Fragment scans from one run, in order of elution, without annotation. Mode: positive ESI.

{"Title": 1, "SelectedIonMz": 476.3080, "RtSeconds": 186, "ions": {"89.0609": 100, "133.0864": 88, "184.0752": 84, "249.0731": 69, "229.0977": 42, "183.0899": 40, "267.1583": 35, "251.1244": 31, "320.1010": 27, "217.0724": 23, "177.1102": 22, "237.1076": 21, "215.0255": 19, "167.0718": 19, "250.0770": 19, "271.0487": 18, "98.9797": 17, "249.1115": 17}}

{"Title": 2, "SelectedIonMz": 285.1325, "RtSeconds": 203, "ions": {"285.1310": 100, "257.1020": 11, "263.0805": 9, "245.0687": 8, "125.0576": 8, "189.0415": 7, "209.0507": 7, "231.0761": 7, "131.0011": 7, "149.0112": 6, "123.0799": 6, "239.0880": 6, "209.1203": 6, "105.0333": 6, "154.9354": 5}}

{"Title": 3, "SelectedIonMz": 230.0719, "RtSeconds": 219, "ions": {"105.0349": 100, "149.0611": 56, "197.0138": 45, "215.0245": 42, "179.0033": 38, "160.9925": 31, "106.0382": 8, "184.0058": 7, "77.0400": 7, "150.0648": 5, "165.9952": 5, "147.9841": 5, "145.0183": 5, "202.0162": 4, "95.0506": 4, "100.9922": 3, "163.0284": 3, "117.0025": 3, "198.0169": 3, "180.0059": 3, "216.0288": 2}}

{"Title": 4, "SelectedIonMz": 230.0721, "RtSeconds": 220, "ions": {"105.0351": 100, "149.0612": 54, "197.0140": 42, "215.0247": 39, "179.0034": 36, "160.9927": 31, "77.0404": 9, "165.9956": 8, "147.9844": 7, "184.0058": 7, "106.0383": 7, "95.0504": 6, "150.0639": 5, "202.0179": 4, "163.0295": 4, "145.0188": 3, "100.9932": 3, "198.0176": 3, "117.0023": 3, "216.0288": 2}}

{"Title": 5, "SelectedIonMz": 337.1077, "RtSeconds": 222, "ions": {"105.0348": 100, "197.0137": 69, "215.0236": 56, "230.0723": 56, "179.0032": 55, "267.0560": 40, "285.0677": 38, "160.9918": 35, "163.0285": 32, "149.0609": 24, "181.0419": 20, "145.0190": 15, "249.0453": 14, "207.0549": 13, "198.0178": 10, "106.0392": 9, "225.0678": 9, "100.9921": 7, "233.0350": 6, "216.0262": 6, "268.0588": 6, "180.0065": 5, "337.1066": 4, "335.1801": 4, "286.0672": 4, "77.0402": 3, "150.0637": 3, "161.9962": 3}}

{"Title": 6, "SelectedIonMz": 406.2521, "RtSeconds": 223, "ions": {"195.0894": 100, "233.0791": 22, "215.0255": 20, "285.0647": 19, "197.0138": 15, "267.0555": 15, "105.0357": 14, "196.0933": 13, "149.0600": 11, "179.0013": 10, "133.0859": 10, "138.0680": 7, "160.9922": 6, "102.0707": 5, "309.0683": 5, "175.1138": 5}}

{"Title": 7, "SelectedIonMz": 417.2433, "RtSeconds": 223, "ions": {"149.0613": 100, "105.0345": 50, "233.0818": 46, "247.0861": 21, "205.0831": 16, "229.0781": 11, "133.0890": 11, "167.0737": 10, "211.1037": 10, "215.0247": 10, "211.0669": 9, "267.0544": 8, "197.0126": 7, "89.0606": 7, "125.0973": 7, "273.0699": 6, "177.1140": 6, "179.0034": 6, "203.0313": 5, "160.9939": 5, "173.0603": 5, "255.1237": 5, "106.0377": 5, "211.1458": 4}}

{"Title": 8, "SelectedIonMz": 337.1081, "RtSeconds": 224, "ions": {"105.0352": 100, "215.0239": 77, "197.0150": 74, "179.0039": 54, "230.0715": 53, "160.9934": 41, "267.0566": 31, "285.0659": 27, "163.0287": 24, "149.0620": 22, "337.1066": 19, "145.0195": 18, "181.0397": 17, "249.0464": 15, "207.0555": 15, "233.0353": 9, "231.0722": 8, "123.0821": 7, "225.0660": 6, "198.0175": 6, "119.0038": 6, "180.0058": 5, "286.0718": 5, "110.0725": 5, "131.0031": 5, "241.0417": 5, "77.0393": 5, "95.0510": 4}}

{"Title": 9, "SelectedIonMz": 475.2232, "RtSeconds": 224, "ions": {"229.0993": 100, "184.0773": 52, "233.0806": 48, "267.1233": 44, "183.0932": 31, "265.1439": 28, "267.1588": 27, "263.1278": 20, "215.0255": 11, "230.1040": 11, "185.0811": 10, "188.0717": 9, "149.0598": 9, "130.0662": 9, "234.0818": 8, "268.1638": 7, "285.0672": 7, "279.1423": 6, "283.0232": 5, "105.0342": 5, "267.0547": 5, "285.1189": 5, "265.1052": 5, "268.1257": 4, "156.0827": 4, "297.1500": 4, "159.0940": 4, "212.9907": 4}}

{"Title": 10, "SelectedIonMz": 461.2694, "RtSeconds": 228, "ions": {"233.0811": 100, "89.0611": 45, "133.0867": 34, "177.1137": 20, "249.1491": 20, "251.1608": 12, "285.0674": 9, "105.0338": 7, "102.0683": 7, "197.0118": 7, "234.0847": 6, "267.0563": 6, "134.0904": 5, "149.0590": 5, "253.1416": 5, "124.0821": 5, "250.1509": 4, "160.9933": 4, "347.1746": 4, "249.1121": 4, "181.0873": 4, "251.1270": 4, "131.0717": 4, "253.1132": 4, "144.0827": 4, "166.0893": 3, "305.1570": 3, "179.0017": 3}}

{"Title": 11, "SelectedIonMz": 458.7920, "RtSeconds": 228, "ions": {"233.0802": 100, "133.0878": 35, "89.0610": 34, "249.1489": 29, "234.0855": 10, "177.1169": 9, "251.1621": 9, "144.0794": 7, "197.0127": 5, "105.0358": 5, "251.1264": 4, "87.0441": 4, "215.0220": 4, "268.0580": 4, "285.0669": 4, "134.0910": 3, "221.1399": 3, "249.0446": 3, "251.0867": 3, "427.2335": 3}}

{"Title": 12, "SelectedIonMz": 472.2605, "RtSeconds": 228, "ions": {"472.2608": 100, "233.0805": 25, "469.2568": 18, "265.1433": 15, "133.0886": 12, "469.7529": 12, "89.0624": 10, "184.0777": 8, "229.0975": 7, "470.2505": 6, "263.1287": 6, "265.1065": 6, "249.1519": 5, "267.1242": 5, "144.0784": 4, "285.0647": 4, "177.1157": 4, "277.1004": 4, "251.0823": 4, "447.2484": 4, "196.0877": 3, "215.0243": 3, "197.0125": 3, "179.0027": 3, "160.9908": 3, "284.1414": 3, "151.0743": 3, "262.1287": 3}}

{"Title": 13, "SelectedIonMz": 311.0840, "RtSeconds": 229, "ions": {"156.0783": 100, "108.0459": 41, "156.0130": 37, "311.0838": 17, "92.0511": 14, "245.1051": 12, "173.0601": 10, "154.0629": 10, "218.0250": 8, "155.0703": 6, "157.0806": 5, "141.0548": 4, "230.0821": 4, "127.0516": 4, "157.0502": 2, "157.0151": 2}}

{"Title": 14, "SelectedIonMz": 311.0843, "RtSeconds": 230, "ions": {"156.0785": 100, "108.0460": 42, "156.0130": 35, "92.0510": 17, "311.0834": 13, "154.0629": 12, "245.1055": 10, "173.0604": 10, "218.0251": 9, "155.0703": 6, "157.0813": 6, "230.0818": 4, "141.0547": 4, "127.0517": 4, "157.0498": 3, "109.0489": 2, "110.0619": 2}}

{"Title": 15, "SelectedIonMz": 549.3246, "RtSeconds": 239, "ions": {"337.1073": 100, "338.1114": 21, "233.0806": 21, "89.0612": 18, "133.0881": 14, "177.1126": 6, "289.1051": 6, "144.0782": 4, "209.0811": 4, "249.1487": 4, "234.0824": 3, "105.0354": 3, "494.0099": 3, "233.0505": 3}}

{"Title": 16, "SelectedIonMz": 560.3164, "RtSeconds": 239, "ions": {"560.3149": 100, "133.0883": 26, "177.1145": 16, "89.0616": 16, "337.1091": 13, "124.0817": 10, "557.3115": 9, "102.0694": 8, "289.1112": 8, "146.0971": 5, "134.0927": 5, "249.1494": 4, "197.0148": 4, "233.0840": 4, "223.0979": 4, "285.0635": 4, "349.2039": 4, "231.0601": 4, "349.1676": 4, "558.2988": 4, "181.0877": 3, "267.0536": 3, "557.8096": 3, "283.1175": 3, "175.0342": 3, "267.1188": 3, "409.2305": 3}}

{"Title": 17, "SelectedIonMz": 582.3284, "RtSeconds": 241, "ions": {"582.3279": 100, "177.1142": 8, "89.0623": 6, "579.3145": 6, "579.8209": 6, "133.0872": 6, "337.1077": 4, "558.0303": 3, "188.1060": 3, "580.3242": 3, "267.1235": 2, "261.1082": 2, "283.1773": 2, "337.1674": 2, "175.0982": 2, "375.2041": 2}}

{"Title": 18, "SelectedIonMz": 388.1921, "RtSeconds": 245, "ions": {"184.0785": 100, "229.0999": 50, "183.0958": 29, "156.0816": 21, "130.0679": 21, "185.0791": 14, "221.1196": 10, "230.1022": 10, "215.0257": 9, "175.1205": 8, "146.0630": 7, "147.1180": 7, "285.0699": 6, "185.1102": 6, "118.0666": 6, "167.0228": 5, "295.0492": 5, "157.0180": 5, "197.0807": 5, "157.1064": 4, "233.0822": 4, "116.0726": 4}}

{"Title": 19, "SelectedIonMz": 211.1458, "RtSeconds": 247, "ions": {"105.0352": 100, "149.0615": 57, "154.0757": 13, "138.1285": 10, "77.0407": 7, "211.1463": 7, "106.0370": 6, "95.0504": 6, "98.0613": 6, "86.0977": 4, "183.1492": 3, "167.9953": 3, "107.0891": 3, "70.0677": 3, "105.0708": 3, "155.1562": 2, "114.0921": 2, "91.0572": 2, "123.0812": 2, "94.0771": 2}}

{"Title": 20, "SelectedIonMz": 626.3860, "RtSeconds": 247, "ions": {"623.0391": 100, "624.0394": 26, "541.0157": 11, "559.0266": 4, "540.0126": 3, "622.0378": 3, "477.0070": 3, "478.9960": 3, "393.9746": 2}}

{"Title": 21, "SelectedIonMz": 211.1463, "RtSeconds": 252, "ions": {"105.0351": 100, "149.0619": 41, "138.1285": 10, "70.0675": 8, "98.0620": 8, "154.0756": 7, "106.0396": 5, "77.0411": 4, "211.1484": 4, "183.1526": 4, "150.0652": 3, "86.0977": 3, "155.1570": 3, "114.0945": 3, "167.9992": 2, "155.0803": 2, "96.9992": 2}}

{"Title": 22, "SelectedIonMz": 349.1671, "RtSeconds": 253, "ions": {"349.1671": 100, "333.2076": 37, "121.0679": 23, "302.1937": 16, "110.0733": 15}}

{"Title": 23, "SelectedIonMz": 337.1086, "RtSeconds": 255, "ions": {"335.1869": 100, "337.1101": 17, "149.0139": 15, "131.0025": 9, "209.0812": 7, "95.0887": 7, "221.1224": 5, "105.0342": 5, "197.0175": 5, "160.9928": 4}}

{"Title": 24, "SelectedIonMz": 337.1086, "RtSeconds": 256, "ions": {"335.1858": 100, "337.1072": 9, "149.0110": 7, "131.0031": 6, "169.0205": 6, "139.0066": 4, "161.1019": 4, "209.0797": 4, "164.0807": 4, "121.0635": 4, "189.0450": 4, "169.0976": 4, "105.0346": 4, "215.0261": 4, "110.0704": 3}}

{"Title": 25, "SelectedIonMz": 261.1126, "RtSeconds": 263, "ions": {"261.1113": 100, "149.0141": 12, "131.0051": 12, "215.0255": 11, "160.9927": 10, "105.0362": 8, "123.0819": 8, "216.0284": 5, "183.0007": 5}}

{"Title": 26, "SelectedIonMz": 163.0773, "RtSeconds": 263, "ions": {"105.0352": 100, "77.0402": 21, "95.0506": 12, "106.0382": 6}}

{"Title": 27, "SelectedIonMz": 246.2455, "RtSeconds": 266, "ions": {"246.2450": 100, "88.0775": 20, "228.2327": 18, "120.0833": 8, "106.0892": 8, "154.0748": 6, "70.0684": 6, "102.0939": 6, "202.2201": 5, "107.0873": 4, "197.0136": 3, "203.2234": 3, "161.0005": 3, "123.0811": 2}}

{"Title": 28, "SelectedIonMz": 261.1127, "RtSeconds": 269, "ions": {"261.1118": 100, "215.0257": 30, "197.0151": 29, "179.0034": 22, "105.0343": 16, "160.9928": 14, "198.0169": 12, "180.0067": 10, "182.9984": 5, "161.9966": 5, "184.0058": 5, "106.0390": 5, "175.0115": 4, "216.0286": 4, "77.0410": 3, "112.9926": 3, "147.9846": 3, "183.0327": 3, "201.0082": 3, "120.0826": 2, "165.9933": 2, "117.0029": 2, "93.0035": 2, "133.0192": 2, "219.0173": 2, "185.0098": 2, "149.0150": 2, "131.0026": 2}}

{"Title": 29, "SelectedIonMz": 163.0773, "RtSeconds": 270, "ions": {"105.0353": 100, "77.0402": 24, "95.0511": 13, "106.0386": 7, "81.0358": 3}}

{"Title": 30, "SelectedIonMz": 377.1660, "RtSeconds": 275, "ions": {"258.1037": 100, "215.0252": 85, "197.0148": 81, "295.0886": 68, "179.0036": 59, "160.9930": 50, "105.0349": 41, "313.0994": 35, "277.0782": 29, "197.0845": 24, "209.0721": 18, "191.0620": 18, "145.0719": 13, "173.0508": 12, "296.0919": 11, "206.0903": 10, "233.0359": 9, "216.0287": 9, "207.0562": 7, "255.0571": 7, "198.0181": 6, "237.0476": 6, "154.0786": 6, "278.0798": 5, "163.0763": 5, "289.1335": 4, "249.1037": 4, "219.0335": 4}}

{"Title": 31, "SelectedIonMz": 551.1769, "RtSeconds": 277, "ions": {"313.0994": 100, "295.0879": 96, "331.0657": 87, "215.0246": 76, "197.0138": 51, "261.1124": 37, "160.9936": 33, "179.0037": 30, "311.1510": 26, "333.0627": 25, "277.0762": 24, "313.0547": 22, "314.1043": 19, "332.0686": 15, "181.0846": 11, "315.0516": 11, "237.0490": 11, "137.0596": 11, "296.0935": 9, "515.1971": 8, "337.1094": 7, "255.0535": 7, "197.0807": 7, "267.1624": 7, "139.0114": 6, "123.0432": 6, "263.1207": 6, "258.1166": 6}}

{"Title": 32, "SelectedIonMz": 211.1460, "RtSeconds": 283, "ions": {"105.0354": 100, "149.0612": 50, "211.1446": 18, "138.1295": 15, "154.0760": 11, "77.0405": 8, "70.0672": 7, "150.0667": 5, "98.0608": 4, "183.1509": 4, "86.0980": 3, "167.9970": 3, "114.0941": 3, "166.1205": 3, "134.0630": 3}}

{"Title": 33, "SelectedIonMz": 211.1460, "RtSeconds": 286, "ions": {"105.0348": 100, "149.0607": 52, "211.1457": 23, "98.0616": 16, "70.0671": 14, "138.1301": 13, "77.0398": 10, "154.0733": 9, "150.0672": 8, "114.0933": 8, "86.0973": 5, "95.0503": 5, "84.9614": 4, "127.0886": 4}}

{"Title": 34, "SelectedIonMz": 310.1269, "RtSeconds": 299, "ions": {"166.9575": 100, "116.0177": 30, "118.0331": 17, "71.0148": 11, "100.0236": 10, "184.9680": 6, "105.0339": 3, "86.9902": 3, "91.0560": 2, "168.9559": 2, "123.0827": 2}}

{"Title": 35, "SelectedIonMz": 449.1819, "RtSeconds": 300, "ions": {"449.1804": 100, "333.0969": 28, "233.0817": 6, "261.1150": 6, "334.1016": 5, "215.0244": 4, "237.1144": 4, "447.2754": 4, "209.0781": 3, "119.0884": 3, "197.0134": 3, "123.0821": 3, "131.0040": 3, "313.0988": 2, "327.1419": 2, "149.0626": 2, "249.1528": 2, "262.1175": 2}}

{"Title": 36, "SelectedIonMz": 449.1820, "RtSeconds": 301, "ions": {"449.1811": 100, "333.0961": 29, "334.1016": 7, "261.1117": 6, "233.0803": 4, "121.1040": 3, "149.0617": 3, "215.0274": 2, "105.0706": 2, "175.0299": 2, "259.1543": 2, "262.1191": 2, "245.1452": 2, "163.0737": 2, "227.1282": 2, "447.2788": 2, "149.0177": 2, "105.0356": 1}}

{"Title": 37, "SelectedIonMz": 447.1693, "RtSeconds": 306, "ions": {"149.0612": 100, "149.0244": 27, "105.0356": 17, "150.0645": 11, "327.1425": 5, "193.0873": 3, "121.1030": 3, "229.0717": 2, "245.1393": 2, "89.0604": 2, "139.1142": 2, "150.0268": 2, "121.0302": 2, "227.1315": 2}}

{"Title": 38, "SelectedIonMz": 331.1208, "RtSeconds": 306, "ions": {"121.0299": 100, "165.0562": 95, "149.0611": 64, "105.0348": 30, "166.0589": 8, "122.0333": 6, "150.0650": 6, "106.0388": 2}}

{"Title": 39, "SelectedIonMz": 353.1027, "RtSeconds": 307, "ions": {"353.1031": 100, "351.2152": 20, "149.0601": 7, "149.0117": 6, "121.0299": 5, "289.1144": 5, "207.1318": 5, "279.1594": 5, "181.0823": 5, "197.0116": 5, "157.0194": 5}}

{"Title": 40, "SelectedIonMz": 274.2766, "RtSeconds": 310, "ions": {"274.2760": 100, "88.0766": 11, "256.2651": 9, "121.1022": 7, "71.0875": 5, "106.0882": 5, "257.2689": 5, "109.0670": 5, "171.0386": 4, "215.0242": 4}}

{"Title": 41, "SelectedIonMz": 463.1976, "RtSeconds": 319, "ions": {"463.1972": 100, "347.1138": 24, "348.1156": 6, "233.0825": 6, "243.0862": 4, "261.1114": 4, "105.0336": 3, "461.2563": 3, "139.0083": 2, "149.0593": 2, "461.2197": 2, "149.0104": 2, "179.0032": 2, "269.1373": 2, "101.0621": 2, "119.0861": 2, "175.0307": 2, "243.0541": 2}}

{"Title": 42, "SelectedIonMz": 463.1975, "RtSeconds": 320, "ions": {"463.1974": 100, "347.1109": 18, "243.0862": 12, "261.1124": 6, "233.0777": 5, "189.0468": 3, "149.0615": 3, "135.1187": 3, "461.2545": 3, "269.1353": 3, "139.0077": 2, "341.1615": 2, "197.0213": 2, "101.0600": 2}}

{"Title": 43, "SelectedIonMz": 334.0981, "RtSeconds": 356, "ions": {"149.0608": 100, "105.0346": 54, "197.0135": 12, "215.0240": 12, "179.0027": 10, "150.0643": 10, "160.9924": 8, "106.0380": 4}}

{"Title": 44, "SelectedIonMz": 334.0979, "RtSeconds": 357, "ions": {"149.0607": 100, "105.0346": 53, "215.0240": 10, "197.0135": 10, "150.0642": 10, "179.0028": 8, "160.9922": 6, "106.0381": 4}}

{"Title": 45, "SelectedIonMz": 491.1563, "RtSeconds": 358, "ions": {"334.0980": 100, "149.0609": 93, "105.0347": 62, "475.1093": 47, "371.0827": 22, "476.1127": 15, "197.0136": 13, "215.0244": 13, "389.0936": 11, "179.0030": 11, "285.0667": 11, "335.1007": 10, "267.0560": 10, "150.0642": 10, "160.9923": 10, "249.0454": 6, "345.0667": 6, "106.0382": 5, "372.0860": 5, "273.0791": 3, "390.0963": 3, "477.1152": 2, "353.0720": 2, "327.0565": 2, "336.0960": 2}}

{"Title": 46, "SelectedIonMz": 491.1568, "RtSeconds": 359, "ions": {"334.0980": 100, "149.0609": 97, "105.0347": 68, "475.1097": 46, "371.0826": 21, "215.0244": 15, "476.1122": 15, "197.0136": 12, "389.0937": 12, "179.0030": 11, "150.0641": 11, "285.0658": 11, "267.0555": 10, "335.1009": 10, "160.9922": 10, "106.0382": 6, "249.0449": 6, "345.0670": 5, "372.0864": 5, "273.0787": 3, "390.0967": 3, "477.1153": 3, "336.0947": 3}}

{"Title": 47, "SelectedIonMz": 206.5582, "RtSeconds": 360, "ions": {"105.0345": 100, "197.0131": 94, "179.0029": 72, "160.9932": 51, "147.9841": 26, "165.9949": 26, "77.0388": 24, "184.0049": 19, "202.0174": 11, "106.0384": 10, "95.0490": 10, "117.0034": 5, "161.9952": 5}}

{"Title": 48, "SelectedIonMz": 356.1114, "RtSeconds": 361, "ions": {"149.0608": 100, "105.0346": 58, "197.0122": 11, "215.0245": 9, "160.9926": 6, "150.0627": 6, "311.0816": 5, "179.0041": 4, "77.0402": 4, "163.0295": 3, "285.0672": 3, "267.0539": 2, "105.0677": 2}}

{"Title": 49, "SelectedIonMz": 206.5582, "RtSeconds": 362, "ions": {"197.0138": 100, "105.0342": 85, "179.0031": 73, "160.9910": 69, "147.9851": 25, "77.0405": 19, "165.9969": 16, "184.0051": 15, "198.0166": 10, "95.0491": 7, "106.0364": 7, "117.0038": 6, "202.0139": 6}}

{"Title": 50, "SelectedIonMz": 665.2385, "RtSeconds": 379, "ions": {"351.1223": 100, "337.1065": 86, "352.1258": 24, "338.1105": 20, "663.4348": 7, "353.1297": 4, "339.1121": 2, "197.0793": 2}}

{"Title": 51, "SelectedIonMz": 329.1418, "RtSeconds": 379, "ions": {"149.0612": 100, "119.0502": 56, "163.0772": 55, "105.0344": 30, "91.0557": 14, "120.0531": 9, "164.0836": 6, "95.0869": 5, "133.1039": 4}}

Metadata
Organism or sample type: Homo sapiens
Instrument: maXis
Run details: material: infant stool; clinical group: preterm infant; method: C18 RP-UHPLC, positive mode, Bruker maXis
Data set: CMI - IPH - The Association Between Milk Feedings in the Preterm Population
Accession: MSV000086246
